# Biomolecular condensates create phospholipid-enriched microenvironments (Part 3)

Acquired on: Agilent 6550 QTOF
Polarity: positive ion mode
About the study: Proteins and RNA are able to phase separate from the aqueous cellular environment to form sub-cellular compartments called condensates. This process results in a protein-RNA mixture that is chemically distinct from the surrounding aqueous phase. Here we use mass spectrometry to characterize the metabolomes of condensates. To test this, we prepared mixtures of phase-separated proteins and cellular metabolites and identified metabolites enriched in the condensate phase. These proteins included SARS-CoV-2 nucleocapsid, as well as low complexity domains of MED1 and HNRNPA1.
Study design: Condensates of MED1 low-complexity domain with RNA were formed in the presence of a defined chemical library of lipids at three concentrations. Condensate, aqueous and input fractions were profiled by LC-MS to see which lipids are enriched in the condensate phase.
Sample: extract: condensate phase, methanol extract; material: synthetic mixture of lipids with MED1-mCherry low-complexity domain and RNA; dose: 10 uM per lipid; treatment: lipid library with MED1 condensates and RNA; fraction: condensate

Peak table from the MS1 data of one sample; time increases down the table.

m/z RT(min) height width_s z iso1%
313.140 2.51 4.8e4 3 - -
440.407 2.51 3.6e4 4 - -
207.086 2.51 3.1e4 12 - -
590.206 2.51 2.8e4 11 - -
354.982 2.51 2.3e4 4 - -
235.115 2.51 1.8e4 5 - -
658.509 2.51 1.8e4 9 - -
274.200 2.51 1.7e4 6 - -
131.033 2.51 1.7e4 12 - -
208.170 2.51 1.5e4 8 - -
206.101 2.51 1.4e4 8 - -
702.536 2.53 6.8e4 11 1 39
198.127 2.53 6.4e4 4 - -
449.149 2.53 4.5e4 13 - -
97.064 2.53 4.3e4 12 - -
267.213 2.53 4.1e4 4 - -
342.247 2.53 4.0e4 16 - -
407.255 2.53 3.9e4 12 - -
458.331 2.53 3.7e4 11 1 25
219.137 2.53 3.2e4 18 - -
816.640 2.53 3.1e4 11 1 50
775.550 2.53 3.1e4 12 1 51
372.226 2.53 3.0e4 11 1 25
127.038 2.53 3.0e4 9 - -
764.543 2.53 2.9e4 12 1 50
740.543 2.53 2.9e4 11 - -
573.182 2.53 2.7e4 12 - -
323.181 2.53 2.6e4 9 - -
516.370 2.53 2.6e4 9 - -
264.194 2.53 2.2e4 4 - -
563.503 2.53 1.7e4 11 1 45
502.193 2.53 1.7e4 9 - -
589.518 2.53 1.7e4 10 - -
949.723 2.53 1.7e4 8 - -
722.505 2.53 1.6e4 9 - -
738.526 2.53 1.6e4 9 1 48
442.331 2.53 1.5e4 6 - -
250.178 2.53 1.5e4 6 - -
99.043 2.53 1.3e4 7 - -
418.255 2.53 1.2e4 4 - -
245.137 2.53 1.1e4 8 - -
616.455 2.53 1.0e4 7 - -
351.215 2.53 1.0e4 5 - -
216.157 2.53 9.7e3 8 - -
117.089 2.53 9.1e3 6 - -
215.091 2.53 8.3e3 5 - -
299.219 2.53 7.8e3 7 - -
426.269 2.53 7.8e3 6 - -
212.163 2.53 6.8e3 6 - -
854.582 2.53 6.7e3 5 - -
400.289 2.55 4.6e4 14 1 21
430.244 2.55 4.4e4 4 - -
199.130 2.55 3.9e4 7 - -
214.179 2.55 3.9e4 4 - -
267.180 2.55 3.8e4 12 - -
181.169 2.55 3.1e4 4 - -
325.219 2.55 3.0e4 10 - -
137.095 2.55 2.4e4 6 - -
211.180 2.55 2.3e4 4 - -
238.179 2.55 1.7e4 6 - -
248.199 2.55 1.6e4 5 - -
485.287 2.55 1.3e4 8 - -
749.534 2.55 1.2e4 8 - -
688.518 2.55 1.2e4 8 - -
209.150 2.55 1.1e4 8 - -
291.263 2.55 1.0e4 10 - -
470.293 2.55 9.9e3 7 - -
341.304 2.55 9.8e3 8 - -
611.260 2.55 9.8e3 8 - -
180.137 2.55 9.7e3 4 - -
229.105 2.55 9.7e3 6 - -
255.123 2.55 8.7e3 8 - -
289.170 2.55 8.6e3 6 - -
797.532 2.55 8.1e3 7 - -
584.366 2.55 8.0e3 6 - -
348.043 2.55 7.5e3 4 - -
189.109 2.55 7.2e3 4 - -
908.651 2.55 6.9e3 5 - -
139.072 2.56 6.1e4 8 - -
254.174 2.56 4.6e4 6 - -
226.179 2.56 4.2e4 7 - -
407.305 2.56 3.2e4 5 - -
167.153 2.56 3.0e4 4 - -
236.164 2.56 1.9e4 8 - -
370.221 2.56 1.6e4 5 - -
234.185 2.56 1.3e4 6 - -
471.305 2.56 1.1e4 4 - -
329.090 2.56 1.0e4 6 - -
412.253 2.56 9.0e3 6 - -
735.523 2.56 8.4e3 6 - -
109.100 2.56 8.4e3 5 - -
905.697 2.56 7.9e3 7 - -
411.268 2.56 7.9e3 6 - -
218.116 2.56 7.4e3 4 - -
275.174 2.58 5.4e4 5 - -
153.137 2.58 2.5e4 4 - -
153.090 2.58 1.9e4 6 - -
236.127 2.58 1.4e4 8 - -
152.106 2.58 1.2e4 4 - -
59.047 2.58 9.0e3 7 - -
122.080 2.58 7.7e3 6 - -
170.117 2.60 6.6e4 8 - -
198.148 2.60 4.2e4 5 - -
154.086 2.60 3.1e4 20 - -
123.079 2.60 2.7e4 5 - -
158.093 2.60 1.8e4 5 - -
214.144 2.60 1.2e4 7 - -
122.095 2.60 1.1e4 8 - -
222.147 2.60 1.1e4 7 - -
243.123 2.60 9.2e3 7 - -
283.263 2.60 8.7e3 7 - -
371.315 2.60 8.5e3 8 - -
119.037 2.61 3.2e4 4 - -
139.121 2.61 3.2e4 4 - -
342.214 2.61 2.7e4 10 - -
220.169 2.61 2.5e4 7 - -
276.194 2.61 2.5e4 12 - -
327.206 2.61 2.4e4 4 - -
788.608 2.61 2.0e4 15 1 49
185.163 2.61 1.7e4 4 - -
288.177 2.61 1.5e4 10 - -
339.343 2.61 1.5e4 10 - -
89.033 2.61 1.4e4 9 - -
169.013 2.61 1.4e4 10 - -
370.254 2.61 1.1e4 9 - -
299.258 2.61 9.9e3 6 - -
343.250 2.61 8.9e3 5 - -
513.304 2.61 8.6e3 5 - -
321.188 2.61 8.5e3 6 - -
325.272 2.61 7.7e3 5 - -
836.604 2.61 7.6e3 5 - -
792.625 2.63 5.0e4 12 1 55
297.154 2.63 2.6e4 20 - -
125.106 2.63 2.6e4 4 - -
240.108 2.63 2.1e4 12 - -
228.196 2.63 1.7e4 22 - -
328.211 2.63 1.6e4 4 - -
250.143 2.63 1.5e4 6 - -
207.065 2.63 1.4e4 11 - -
172.098 2.63 1.2e4 7 - -
748.544 2.63 1.0e4 9 - -
451.164 2.65 4.5e4 13 1 23
410.266 2.65 3.5e4 13 - -
325.200 2.65 3.5e4 10 - -
508.303 2.65 3.0e4 12 - -
331.054 2.65 2.4e4 25 - -
59.058 2.65 2.2e4 11 - -
317.210 2.65 2.0e4 11 - -
279.148 2.65 1.8e4 5 - -
388.243 2.65 1.7e4 4 - -
393.240 2.65 1.7e4 12 - -
138.090 2.65 1.7e4 8 - -
306.167 2.65 1.5e4 11 - -
317.057 2.65 1.5e4 10 - -
185.026 2.65 1.2e4 9 - -
778.555 2.65 1.2e4 9 - -
736.515 2.65 1.0e4 10 - -
439.378 2.66 6.4e4 13 1 30
296.104 2.66 3.9e4 19 - -
674.464 2.66 3.9e4 16 1 48
292.115 2.66 3.4e4 20 - -
652.419 2.66 2.5e4 11 - -
312.199 2.66 2.2e4 6 - -
312.130 2.66 2.0e4 11 - -
494.288 2.66 1.9e4 10 - -
185.090 2.66 1.7e4 11 - -
341.194 2.66 1.6e4 6 - -
147.078 2.66 1.4e4 10 - -
381.986 2.66 1.3e4 9 - -
262.139 2.66 1.3e4 7 - -
351.219 2.66 1.1e4 4 - -
284.134 2.68 6.8e4 9 1 23
265.127 2.68 6.1e4 12 - -
116.070 2.68 5.8e4 14 - -
267.110 2.68 5.0e4 9 - -
456.280 2.68 4.8e4 7 - -
398.238 2.68 4.5e4 7 - -
514.322 2.68 3.7e4 8 - -
223.081 2.68 3.1e4 13 - -
572.365 2.68 3.0e4 7 - -
354.140 2.68 1.7e4 5 - -
676.480 2.68 1.6e4 12 - -
432.278 2.68 1.5e4 11 - -
100.039 2.70 3.5e4 15 - -
164.037 2.70 3.2e4 16 - -
299.162 2.70 2.8e4 10 - -
920.686 2.70 2.3e4 18 - -
876.659 2.70 1.7e4 12 - -
526.883 2.70 1.5e4 11 - -
311.137 2.71 3.1e4 15 - -
223.119 2.71 2.4e4 19 - -
502.358 2.73 5.2e4 25 - -
132.066 2.73 4.2e4 20 - -
292.190 2.73 3.9e4 25 - -
415.212 2.73 3.7e4 25 - -
560.399 2.73 3.5e4 23 - -
382.244 2.73 2.9e4 19 - -
342.218 2.73 2.3e4 9 - -
618.442 2.73 2.3e4 18 - -
165.054 2.73 2.1e4 24 - -
